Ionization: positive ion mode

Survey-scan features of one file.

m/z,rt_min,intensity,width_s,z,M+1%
279.159,19.49,7.0e4,81,-,-
576.700,19.49,6.4e4,26,-,-
760.637,19.49,6.3e4,25,-,-
372.751,19.49,6.1e4,22,-,-
251.185,19.49,5.8e4,63,-,-
798.594,19.49,4.7e4,25,-,-
438.723,19.49,4.6e4,28,-,-
89.107,19.52,2.4e5,28,-,-
662.681,19.52,5.8e4,26,-,-
146.980,19.57,3.5e5,90,-,-
194.118,19.57,6.7e4,71,-,-
195.123,19.60,6.3e4,71,-,-
762.635,19.60,4.4e4,23,-,-
78.956,19.62,4.1e5,19,-,-
213.098,19.67,1.0e5,65,-,-
194.085,19.80,4.7e4,56,-,-
444.771,19.83,4.4e4,22,-,-
128.954,19.88,4.7e5,11,-,-
266.865,19.88,3.2e5,20,-,-
306.858,19.88,1.8e5,14,-,-
388.803,19.88,9.0e4,16,-,-
226.180,19.88,6.6e4,75,-,-
428.796,19.88,5.1e4,14,-,-
172.133,19.91,1.4e5,68,-,-
164.067,19.91,1.3e5,48,1,10
372.830,19.91,7.9e4,12,-,-
214.091,19.91,6.1e4,65,-,-
143.040,19.93,1.4e5,34,-,-
123.040,19.93,1.2e5,56,1,13
350.848,19.93,5.3e4,14,-,-
250.891,19.96,2.2e5,12,-,-
412.822,19.96,5.2e4,11,-,-
89.107,19.98,4.2e5,23,1,4
276.195,19.98,1.3e5,82,-,-
239.139,19.98,1.2e5,62,-,-
168.946,19.98,8.2e4,9,-,-
